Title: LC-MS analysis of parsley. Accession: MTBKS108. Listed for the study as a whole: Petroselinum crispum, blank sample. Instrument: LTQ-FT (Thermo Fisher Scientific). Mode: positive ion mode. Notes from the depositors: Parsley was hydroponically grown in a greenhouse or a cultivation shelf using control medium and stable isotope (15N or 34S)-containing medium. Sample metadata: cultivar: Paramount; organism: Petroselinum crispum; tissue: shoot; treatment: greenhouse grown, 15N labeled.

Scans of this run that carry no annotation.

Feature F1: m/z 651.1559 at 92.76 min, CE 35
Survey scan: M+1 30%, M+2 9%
HIGH, above 30% of base peak: 271.0631 519.1497
MID, 5-30%: 433.0959
LOW, below 5%: 565.1100 475.1342 632.7211

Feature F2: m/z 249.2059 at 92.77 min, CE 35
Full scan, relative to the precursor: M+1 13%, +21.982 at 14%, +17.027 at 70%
HIGH, above 30% of base peak: 173.0166 114.9356
MID, 5-30%: 231.1424 117.0770 174.7977
LOW, below 5%: 221.0584 123.0607 192.9850 109.0185

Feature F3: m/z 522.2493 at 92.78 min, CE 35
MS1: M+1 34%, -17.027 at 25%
HIGH, above 30% of base peak: 505.3872 504.5855
MID, 5-30%: 297.3406 276.2444 503.3672 207.9247 298.2360 476.2455 284.8479 365.8364 262.9934 392.3665 447.4174 464.6952 280.2036 291.2117 227.1560 302.0576 211.1351 434.8391 368.1293 271.2599

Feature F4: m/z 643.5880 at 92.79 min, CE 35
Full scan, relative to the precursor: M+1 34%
HIGH, above 30% of base peak: 625.3298 569.0235 626.3515
MID, 5-30%: 589.6201 607.0358 326.1295 343.4237 583.4354 539.6406 426.9174 533.2187 444.4031 517.5211 226.9677 429.3184 611.1581 439.3105 272.9575 401.4693 468.5343 471.0217 310.9667

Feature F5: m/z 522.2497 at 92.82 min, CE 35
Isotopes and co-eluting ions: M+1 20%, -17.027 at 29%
HIGH, above 30% of base peak: 505.1614
MID, 5-30%: 504.3547 503.0319 434.6548
LOW, below 5%: 399.1069 361.1752 417.4868 269.2250 372.2645 273.2907 355.3276 448.3298 516.6304 262.1491 494.0504 442.1533 420.3571 338.9636 153.1336 356.3704 491.0255

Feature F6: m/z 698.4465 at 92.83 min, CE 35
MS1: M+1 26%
HIGH, above 30% of base peak: 501.4797
MID, 5-30%: 663.5325 680.0148 645.5275 662.8942 318.1564 681.5170 571.4910 617.6275 403.2452 311.3832 419.3563 613.6315 498.2903 340.9440 652.2054 413.4794 427.3054 495.4022 600.6485 269.1754 599.6879

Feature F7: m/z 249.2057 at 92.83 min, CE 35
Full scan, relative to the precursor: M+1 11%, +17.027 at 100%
HIGH, above 30% of base peak: 173.0861 114.9982
MID, 5-30%: 231.0975 116.9294 174.8914 100.9154 191.0625
LOW, below 5%: 189.1440 105.0573 221.1058 203.1152 123.0907

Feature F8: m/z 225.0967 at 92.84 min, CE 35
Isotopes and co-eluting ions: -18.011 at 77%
HIGH, above 30% of base peak: 207.0333 183.9815 182.9970
MID, 5-30%: 189.0061 197.1877 208.1681 179.0520 209.0197 181.0942 164.9512 225.0972 95.0285 105.0838
LOW, below 5%: 155.1623 131.0435 111.0024 169.1935 162.9887 122.9388 149.0913 80.8880 97.0469

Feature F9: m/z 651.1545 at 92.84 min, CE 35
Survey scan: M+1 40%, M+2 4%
HIGH, above 30% of base peak: 272.1203 271.0946 520.0969
MID, 5-30%: 519.0748 566.1208 434.0524 502.2824 633.5237 634.5209
LOW, below 5%: 403.1447 577.1048 433.3220 603.4190 475.2625 591.5078 404.2550 345.2510 476.2076 607.8211 446.6547 414.2680 549.4407

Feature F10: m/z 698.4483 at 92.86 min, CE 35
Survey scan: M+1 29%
HIGH, above 30% of base peak: 501.5140 645.3933 662.9898 680.0596
MID, 5-30%: 450.1645 483.2020 564.8626 453.9520 541.5797 607.5934 321.2766 681.5595 313.9778 465.4241 461.6899 568.6290 627.8199 641.9456 285.1403 368.3767 680.8284 392.3118

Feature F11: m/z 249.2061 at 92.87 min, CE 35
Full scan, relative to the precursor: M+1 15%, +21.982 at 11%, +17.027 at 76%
HIGH, above 30% of base peak: 172.9699 114.8406
MID, 5-30%: 231.0574 116.9695
LOW, below 5%: 175.0667 122.9788 100.8832 189.1331 191.0740 221.2677 133.0062 203.1562 105.0116

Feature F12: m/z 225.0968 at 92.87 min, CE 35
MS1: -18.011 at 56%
HIGH, above 30% of base peak: 206.9942 183.8214 182.9634
MID, 5-30%: 197.1943 189.1305 169.0882 178.9834 165.0639 208.1054 193.1037 167.0389
LOW, below 5%: 209.0323 109.0818 99.9907 194.9202 104.8575 141.0349 147.1347 160.9920 151.1632 122.9844 153.0004

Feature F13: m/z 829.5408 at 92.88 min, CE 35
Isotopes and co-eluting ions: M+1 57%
HIGH, above 30% of base peak: 797.3231
MID, 5-30%: 811.5429 741.4749 731.4871 521.3904 489.5962 493.2349 673.1127 759.3072 655.2963 464.9698 683.4858 612.3819 667.2822 325.2327 727.2596 549.4277 769.7198 745.4684 551.3579 239.2598 721.0491

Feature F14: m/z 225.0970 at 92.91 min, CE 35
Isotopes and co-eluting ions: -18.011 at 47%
HIGH, above 30% of base peak: 206.9977 183.9690 183.0373
MID, 5-30%: 189.0214 197.1501 169.0023 147.1383 165.0738 209.0836 179.0546 208.0567 143.0633 104.9128 99.9637 123.0260
LOW, below 5%: 195.0539 210.1267 167.1794 181.0742 95.0760 141.0280 93.0298

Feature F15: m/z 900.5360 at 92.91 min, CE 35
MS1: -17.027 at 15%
HIGH, above 30% of base peak: 883.4799 816.8990 636.2036 604.4257
MID, 5-30%: 866.5935 786.9922 864.3326 510.1565 825.5145 735.5239 400.8094 720.6747 428.4680 537.1767 766.3389 707.3115 824.8536 632.3886 732.2371 569.5182 629.3521 513.2679

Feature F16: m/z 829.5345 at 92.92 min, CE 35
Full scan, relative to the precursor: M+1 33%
HIGH, above 30% of base peak: 797.3949
MID, 5-30%: 811.3818 592.4312 769.4051 639.3776 549.3988 521.2285 371.4592 407.2099 608.6763 741.2520 495.4818 637.4987 613.6214 783.6505 411.4893 619.2004 535.2142 418.1022 577.3463
LOW, below 5%: 809.9681 431.3772

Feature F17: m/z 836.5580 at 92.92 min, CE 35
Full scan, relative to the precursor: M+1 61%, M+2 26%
HIGH, above 30% of base peak: 313.2064 575.5321 539.3475 337.3400
MID, 5-30%: 563.1287 465.2303 704.2309 593.5069 319.3451
LOW, below 5%: 789.6674 545.1335 453.1666 386.2432 429.3917 818.4181 409.0677 513.1760 670.8407 563.8016 512.3986 610.3323 364.3322

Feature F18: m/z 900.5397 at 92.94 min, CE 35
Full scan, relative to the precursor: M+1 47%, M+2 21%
HIGH, above 30% of base peak: 496.5385 508.5526 810.3456 838.7838 736.3774 824.7197 812.1450 333.3903 518.3797 636.5921 882.5709 750.1909 754.5200 667.3317 449.8730 757.4570 735.0228 651.4337 411.3754 406.1382 883.6303 616.4396

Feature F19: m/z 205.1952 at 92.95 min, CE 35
HIGH, above 30% of base peak: 149.0575 134.9991 109.0019 120.9398
MID, 5-30%: 95.0540 122.9858 163.1197 107.0094 81.0391
LOW, below 5%: 187.0410 177.0093 110.9818 96.9841 93.0335

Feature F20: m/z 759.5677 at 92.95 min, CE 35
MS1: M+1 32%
HIGH, above 30% of base peak: 741.3830 503.5039 657.5262 367.2489 523.4356 723.3473 743.0832 535.4666
MID, 5-30%: 444.3740 623.4365 699.2801 715.4802 595.4745 615.0386 679.4833 311.0258 711.2679 559.3290 629.4489 725.4624 555.1564 519.6716

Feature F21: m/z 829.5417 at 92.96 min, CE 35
HIGH, above 30% of base peak: 797.2243 521.4483 811.3689
MID, 5-30%: 797.8365 752.9413 669.4780 783.4894 744.2753 645.4675 552.2240 679.1308 695.6539 647.5077 351.6951 617.2326 451.3000 522.3722 613.3671 597.5929 716.1469 562.4115 667.1898

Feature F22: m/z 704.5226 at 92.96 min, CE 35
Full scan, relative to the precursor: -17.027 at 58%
HIGH, above 30% of base peak: 492.3497 491.3901 454.1976 686.8864 686.2203 507.5491
MID, 5-30%: 562.4824 439.3088 373.2963 447.0316 668.3454 575.3392 222.1309 493.3906 618.9034 672.3614 452.7100 273.1709 658.2133 669.0073 341.1392 441.0360

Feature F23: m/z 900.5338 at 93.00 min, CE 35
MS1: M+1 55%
HIGH, above 30% of base peak: 719.4099 438.0785 865.0147 766.8817 511.2939 645.3784 577.2261 689.7419 386.3417 752.8045 333.2740 570.1351
MID, 5-30%: 679.5350 663.5821 883.2485 475.4385 718.4661 561.4420 880.5085 738.3087 856.7871 293.3301

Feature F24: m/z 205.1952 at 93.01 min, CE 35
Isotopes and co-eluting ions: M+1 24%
HIGH, above 30% of base peak: 149.1160 135.0890 108.9478 121.0663 94.9221
MID, 5-30%: 163.0476 123.0389 106.9878 81.0167 177.1508
LOW, below 5%: 187.1128 111.0796 93.0490 97.0573

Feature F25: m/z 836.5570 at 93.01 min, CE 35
HIGH, above 30% of base peak: 313.1674 539.2176 575.4695 337.3263
MID, 5-30%: 563.4319 819.3410 758.6103 706.2676 637.4151 590.5268 592.4679 353.2257
LOW, below 5%: 453.4933 441.3636 319.3809 685.3257 597.3677 392.0151 818.4897 506.0134 674.2924 593.3929

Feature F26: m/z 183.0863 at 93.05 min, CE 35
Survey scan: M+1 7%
HIGH, above 30% of base peak: 164.9664 146.9704
MID, 5-30%: 128.9734
LOW, below 5%: 68.9838 110.9544 98.9898

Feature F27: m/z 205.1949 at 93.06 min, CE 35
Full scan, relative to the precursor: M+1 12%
HIGH, above 30% of base peak: 149.0094 134.9946 108.9657 120.9543 94.9060
MID, 5-30%: 163.0686 123.0718 107.0242 81.0289
LOW, below 5%: 177.1491 111.0252 92.9604 97.0307 187.1384

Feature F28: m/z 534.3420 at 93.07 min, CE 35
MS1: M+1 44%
HIGH, above 30% of base peak: 516.4075 296.3457 525.9301 475.4576 517.3279
MID, 5-30%: 184.9347 367.2966 420.4029 503.1902 488.5915 350.2516 307.0421 453.3240 506.5319 342.3544 363.2489 191.1589 376.9473 343.1948 442.8416 257.2834 384.7243

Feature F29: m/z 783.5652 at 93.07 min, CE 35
HIGH, above 30% of base peak: 737.2547 521.4767 765.2274 478.9535 461.3492 583.0405 766.0161 719.0765 723.4564 387.3477 649.4600 309.3435 538.9066 283.9868 491.4742 614.8832 579.8316 453.3968 233.1317
MID, 5-30%: 715.4832 280.7757 279.3050

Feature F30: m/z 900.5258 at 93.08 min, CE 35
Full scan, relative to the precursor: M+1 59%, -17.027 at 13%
HIGH, above 30% of base peak: 841.9172 641.3951 719.4484 539.0997 631.7575 706.7704 884.6683 814.7796 519.3569 871.5546 437.2282 615.2430 739.8793 731.2972 475.3113 271.0522 682.4219 867.5374 865.6258 571.4435 634.7772
MID, 5-30%: 591.4057

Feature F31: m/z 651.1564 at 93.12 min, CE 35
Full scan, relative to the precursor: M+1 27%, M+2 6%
HIGH, above 30% of base peak: 271.0467 519.0572
MID, 5-30%: 564.9615
LOW, below 5%: 475.1265 433.1028 403.0894

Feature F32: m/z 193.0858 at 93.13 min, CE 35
HIGH, above 30% of base peak: 160.9575

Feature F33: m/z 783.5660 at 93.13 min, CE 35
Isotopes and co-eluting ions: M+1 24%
HIGH, above 30% of base peak: 765.1761 495.5184 737.2617 575.2507 479.4285 621.5099 603.5781 283.2304 357.0486 766.6265 507.4645 533.2794 738.1786 627.3640 344.3193 642.4653 503.2472 407.3934 369.1418
MID, 5-30%: 641.5251 395.4499 520.4954

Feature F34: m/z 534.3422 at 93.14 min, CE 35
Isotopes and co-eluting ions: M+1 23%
HIGH, above 30% of base peak: 516.3472 296.2539
MID, 5-30%: 284.2759 223.0019 336.0829 481.3826 367.2357 488.9977 239.0955 372.1633 483.4330 248.2205 283.1301 462.4871 351.0751 221.2449 255.2649 360.2788 506.5582 517.4235 179.0935 308.6703

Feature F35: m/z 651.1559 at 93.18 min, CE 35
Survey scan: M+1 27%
HIGH, above 30% of base peak: 270.9980 519.1501
MID, 5-30%: 565.0816
LOW, below 5%: 433.1256 403.2000 633.2757

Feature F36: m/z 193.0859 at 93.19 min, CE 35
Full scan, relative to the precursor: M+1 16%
HIGH, above 30% of base peak: 160.9397

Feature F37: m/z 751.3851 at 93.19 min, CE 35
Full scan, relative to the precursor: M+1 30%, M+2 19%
HIGH, above 30% of base peak: 589.3482
MID, 5-30%: 571.3110

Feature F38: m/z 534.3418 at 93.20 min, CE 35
HIGH, above 30% of base peak: 516.5187 296.3569 284.3239 517.2692
MID, 5-30%: 488.4046 365.2745 281.9009 440.8577 473.9621 428.1137 188.1561 476.3738 499.3970 294.1177 243.1464 467.2510 442.7535 331.1115 406.8201 380.6600 498.5334 403.2296

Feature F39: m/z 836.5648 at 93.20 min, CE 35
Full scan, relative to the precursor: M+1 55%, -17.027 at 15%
HIGH, above 30% of base peak: 313.2377 539.2762 575.5230
MID, 5-30%: 563.3332 465.2183 801.3831 790.1577 683.4930 765.5248 763.7226 734.9513 667.8777 263.1086
LOW, below 5%: 726.8504 674.6296 494.2096 782.9006 722.6573 819.6406 621.4852 749.1840 392.2597

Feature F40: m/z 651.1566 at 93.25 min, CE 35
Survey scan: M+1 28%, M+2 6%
HIGH, above 30% of base peak: 271.1249 519.1689
LOW, below 5%: 565.0574 474.9634 433.0251

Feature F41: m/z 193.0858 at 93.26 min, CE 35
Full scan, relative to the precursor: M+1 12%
HIGH, above 30% of base peak: 161.0036

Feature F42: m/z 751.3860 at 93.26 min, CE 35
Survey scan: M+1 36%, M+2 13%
HIGH, above 30% of base peak: 589.2997
MID, 5-30%: 571.3153

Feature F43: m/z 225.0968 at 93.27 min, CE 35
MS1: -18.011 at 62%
HIGH, above 30% of base peak: 182.9881 207.1194 184.0142
MID, 5-30%: 169.0978 210.1237 197.1931 195.9235 189.0068 179.0165 193.0077 165.0694 209.2103 104.9784 181.0535
LOW, below 5%: 154.9685 136.9326 141.0476 208.2280 129.1030 167.0805 153.0474 177.1945

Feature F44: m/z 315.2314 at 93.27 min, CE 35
HIGH, above 30% of base peak: 175.0847 173.1295 283.0883 151.1025
MID, 5-30%: 297.2546 265.1788 133.0550 118.9730 255.2191 171.1782
LOW, below 5%: 123.0294 191.0815 300.0700 205.1823 209.1680

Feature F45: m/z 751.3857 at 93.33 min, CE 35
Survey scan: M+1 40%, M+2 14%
HIGH, above 30% of base peak: 589.2890
MID, 5-30%: 571.4337

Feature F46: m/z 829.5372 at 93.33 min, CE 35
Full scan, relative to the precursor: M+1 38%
HIGH, above 30% of base peak: 797.5581
MID, 5-30%: 811.3712 613.3638 537.3239 753.6409 567.1223 558.7225 796.2656 503.5648 505.5067 667.2464
LOW, below 5%: 509.5062 451.2175 397.3947 621.5785 792.9183 587.5118 469.2328 665.8273 783.2607 543.1793 776.2570

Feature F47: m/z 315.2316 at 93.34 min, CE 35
HIGH, above 30% of base peak: 175.0998 173.0804 283.3185
MID, 5-30%: 151.0325 265.2091 133.0360 297.3246 255.1845 171.0595 287.1472
LOW, below 5%: 123.0838 109.0275 271.0491 191.1229 118.9695 130.9416 269.1350 225.1784 267.2177 203.2028 205.0543 300.1843

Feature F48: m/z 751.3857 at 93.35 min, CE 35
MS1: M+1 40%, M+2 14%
HIGH, above 30% of base peak: 590.3604 589.3986
MID, 5-30%: 572.4855
LOW, below 5%: 571.4299

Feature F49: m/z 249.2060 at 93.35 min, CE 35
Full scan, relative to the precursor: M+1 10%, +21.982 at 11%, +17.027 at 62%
HIGH, above 30% of base peak: 172.9851 114.9489
MID, 5-30%: 231.1403 116.9396 174.9270 100.9542
LOW, below 5%: 191.0448 213.1880 214.1788 132.9561 221.0549 123.0763 104.9892 203.1439

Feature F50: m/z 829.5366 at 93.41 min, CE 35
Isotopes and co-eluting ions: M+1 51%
HIGH, above 30% of base peak: 797.3076
MID, 5-30%: 811.4044 549.3376 812.4171 520.9774 511.0953 567.4932 433.3651 620.9802 765.2915 499.9938 441.1697 315.3383 533.6389 667.4101 505.3401 666.1677 613.7162
LOW, below 5%: 769.0244 679.0477 573.3817 583.5099

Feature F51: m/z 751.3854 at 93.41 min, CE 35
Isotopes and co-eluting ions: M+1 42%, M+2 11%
HIGH, above 30% of base peak: 590.2584
MID, 5-30%: 589.2548 572.4901 571.6945
LOW, below 5%: 734.4744

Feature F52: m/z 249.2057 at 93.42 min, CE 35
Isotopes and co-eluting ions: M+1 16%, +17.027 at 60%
HIGH, above 30% of base peak: 172.9696
MID, 5-30%: 114.9269 230.9764 116.9286 175.1931
LOW, below 5%: 192.8024 189.0516 100.9808 214.1828 123.0370 203.0958 171.1133 157.0234 158.9958

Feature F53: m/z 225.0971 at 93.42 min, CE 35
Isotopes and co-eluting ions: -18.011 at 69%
HIGH, above 30% of base peak: 206.9727 183.0426 184.0182
MID, 5-30%: 169.0492 179.0431 197.1952 210.1171 208.1616 209.1277 193.1468 147.0410 165.0679 155.0944 181.1665 188.9449 123.0537 156.9291 141.0472 133.0653 161.2065
LOW, below 5%: 196.2026 166.9720

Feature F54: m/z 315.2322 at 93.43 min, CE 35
HIGH, above 30% of base peak: 175.1075 173.2003 283.1076 151.1502
MID, 5-30%: 297.2787 265.2639 133.1754 171.1277 255.1789 119.1188
LOW, below 5%: 123.1185 269.2940 286.3409 227.1455 300.2786 298.3720 271.1146 273.0217 287.2096 279.1531 185.0805 215.1338

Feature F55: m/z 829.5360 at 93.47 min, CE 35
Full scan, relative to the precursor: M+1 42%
HIGH, above 30% of base peak: 797.4324 549.3987
MID, 5-30%: 507.5103 783.3742 585.3804 645.2272 639.4807 683.8528 793.2718 668.5914 770.1501 521.4174 439.1912 539.4116 775.4671 355.2644 397.2962 517.1895 398.9937 812.1225 665.6700 808.4440

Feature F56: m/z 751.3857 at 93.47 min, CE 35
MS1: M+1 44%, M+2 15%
HIGH, above 30% of base peak: 590.3214
MID, 5-30%: 589.3953 572.4296
LOW, below 5%: 571.3537

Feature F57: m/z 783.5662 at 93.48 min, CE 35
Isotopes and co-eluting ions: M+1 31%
HIGH, above 30% of base peak: 723.6135 461.3473 709.2325 765.1121 755.3887 593.5945 503.3574 747.3196 385.2543 766.2160 653.3541 615.3971 649.2349 536.1892 553.4332 403.4100 647.4777 308.3808 529.4750 463.1672 375.0834 603.5015

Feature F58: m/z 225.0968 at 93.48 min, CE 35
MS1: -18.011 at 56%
HIGH, above 30% of base peak: 207.0356 184.0036 183.0914
MID, 5-30%: 197.0359 169.0119 210.1408 179.0643 208.9503 164.9499 188.8630 154.9399 147.0147 208.0775 104.9193 161.1787
LOW, below 5%: 195.1195 201.8562 80.9146 143.0512 181.1147 100.0045 167.0513

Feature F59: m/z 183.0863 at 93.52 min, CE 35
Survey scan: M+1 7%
HIGH, above 30% of base peak: 164.9212 147.0481
MID, 5-30%: 128.9389
LOW, below 5%: 68.9329 111.0114 98.9661 142.0019

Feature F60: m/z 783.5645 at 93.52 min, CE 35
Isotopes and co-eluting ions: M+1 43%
HIGH, above 30% of base peak: 765.0915 659.1288 593.4628 621.3488 503.5010 399.4139 281.0591 709.6104 568.9418 445.1049 527.2664 633.4608 370.1031
MID, 5-30%: 276.9581 336.8908 397.3200 287.2302 521.2695 739.8795 567.4957 603.8710 653.0500

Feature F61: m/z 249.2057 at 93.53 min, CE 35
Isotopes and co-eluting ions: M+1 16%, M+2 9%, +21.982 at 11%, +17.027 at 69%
HIGH, above 30% of base peak: 172.9386
MID, 5-30%: 231.0516 116.9227 174.9890 100.9843
LOW, below 5%: 221.0568 189.1418 214.1642 123.0192 234.1403 213.0895 192.9378

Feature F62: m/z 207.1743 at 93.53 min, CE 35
HIGH, above 30% of base peak: 189.0561 122.9605
MID, 5-30%: 132.9912 151.0780 146.9921 149.0270 161.0269 119.0261 95.0315
LOW, below 5%: 106.9791 108.9231 145.0617 83.0049 104.9869 164.9839 81.0096 93.0493 137.0401 128.9289 135.0866 163.0226 121.0841

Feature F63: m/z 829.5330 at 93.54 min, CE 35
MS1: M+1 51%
HIGH, above 30% of base peak: 798.5370
MID, 5-30%: 352.1682 522.4390 549.4568 771.7735 596.4496 567.4818 812.5884 548.3538 504.6592 311.1541 668.2061 483.4153 490.4805 794.3274 792.1197 535.9429 793.4865 679.2283 766.7985 667.0843 632.3511
